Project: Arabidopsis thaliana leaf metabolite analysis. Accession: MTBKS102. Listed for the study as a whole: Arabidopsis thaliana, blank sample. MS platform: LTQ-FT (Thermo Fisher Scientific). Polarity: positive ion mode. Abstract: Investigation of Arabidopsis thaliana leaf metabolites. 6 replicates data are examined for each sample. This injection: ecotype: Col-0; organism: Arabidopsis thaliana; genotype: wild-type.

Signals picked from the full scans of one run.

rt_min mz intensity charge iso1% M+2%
38.45 1114.537 3.2e5 1 62 20
38.51 235.181 2.1e5 - - -
38.54 1156.547 1.1e5 - - -
38.59 1157.550 6.3e4 1 42 -
38.69 308.002 7.8e4 - - -
38.71 1147.566 4.6e4 - - -
38.72 235.181 2.1e5 - - -
38.81 1142.569 1.5e5 1 60 24
38.81 1174.558 5.9e4 1 94 -
38.84 551.283 8.2e4 - - -
38.86 529.301 8.1e4 1 28 -
39.08 235.180 1.9e5 - - -
39.21 529.301 4.9e4 - - -
39.21 546.327 4.6e4 - - -
39.22 551.283 7.0e4 - - -
39.28 235.181 1.9e5 - - -
39.39 1160.578 4.8e4 1 51 -
39.43 1128.552 1.5e5 1 65 -
39.49 376.039 9.6e4 - - -
39.51 235.181 1.6e5 - - -
39.55 309.998 1.0e5 - - -
39.62 1156.547 5.3e4 - - -
39.63 308.002 8.2e4 - - -
39.65 235.181 2.0e5 - - -
39.65 309.998 9.9e4 - - -
39.77 1188.572 5.7e4 - - -
39.80 1156.583 1.0e5 1 62 22
39.80 309.998 9.0e4 - - -
39.89 235.181 2.0e5 - - -
39.90 487.179 5.7e4 - - -
39.92 482.223 1.7e5 1 26 -
39.92 378.035 1.2e5 - - -
39.93 308.001 1.0e5 - - -
39.98 235.181 2.1e5 1 15 -
39.98 309.998 1.0e5 - - -
40.13 309.998 8.9e4 - - -
40.18 235.181 1.8e5 - - -
40.26 308.001 8.8e4 - - -
40.36 309.998 9.5e4 - - -
40.39 308.002 6.9e4 - - -
40.48 378.036 9.6e4 - - -
40.51 308.001 7.9e4 - - -
40.56 309.998 9.5e4 - - -
40.57 378.035 1.0e5 - - -
40.60 309.998 1.1e5 - - -
40.68 1188.574 4.6e4 - - -
40.77 308.001 9.2e4 - - -
40.79 235.181 2.1e5 1 15 -
40.83 308.001 9.9e4 - - -
40.92 376.038 1.3e5 - - -
40.98 235.181 1.9e5 - - -
41.00 376.040 9.4e4 - - -
41.01 235.181 2.0e5 - - -
41.20 309.998 1.1e5 - - -
41.21 235.181 1.9e5 - - -
41.27 380.032 5.5e4 - - -
41.32 376.039 1.0e5 - - -
41.33 235.181 2.0e5 1 15 -
41.42 234.098 8.6e4 - - -
41.47 235.181 1.7e5 - - -
41.53 308.001 1.1e5 - - -
41.63 308.002 8.0e4 - - -
41.68 235.181 1.8e5 - - -
42.00 235.181 1.9e5 1 18 -
42.06 309.998 1.2e5 1 15 -
42.15 308.001 8.7e4 - - -
42.16 235.181 1.7e5 - - -
42.24 235.180 2.1e5 1 14 -
42.24 309.998 1.1e5 - - -
42.26 308.001 1.2e5 - - -
42.30 235.181 1.6e5 - - -
42.32 309.998 1.1e5 - - -
42.42 309.999 9.3e4 1 22 -
42.51 235.181 1.9e5 - - -
42.56 831.450 9.4e4 1 41 -
42.56 826.495 6.0e4 - - -
42.62 235.181 1.6e5 1 20 -
42.69 235.180 2.1e5 - - -
42.88 235.181 1.7e5 1 17 -
42.94 309.999 9.7e4 1 19 -
42.97 309.998 1.1e5 1 17 11
43.06 235.181 1.7e5 - - -
43.16 271.188 8.1e4 - - -
43.18 249.206 4.6e4 - - -
43.24 249.206 5.0e4 - - -
43.30 235.180 1.7e5 - - -
43.30 309.999 9.7e4 - - -
43.36 235.181 1.8e5 - - -
43.41 308.001 1.2e5 - - -
43.44 235.181 1.7e5 1 19 -
43.50 831.450 1.1e5 1 57 -
43.51 826.495 6.0e4 1 44 -
43.74 235.181 1.8e5 - - -
43.88 235.181 1.8e5 - - -
43.98 863.476 7.8e4 1 54 -
44.04 235.181 1.8e5 - - -
44.12 376.040 8.6e4 - - -
44.13 308.001 1.2e5 - - -
44.27 235.181 1.9e5 - - -
44.34 309.999 1.0e5 - - -
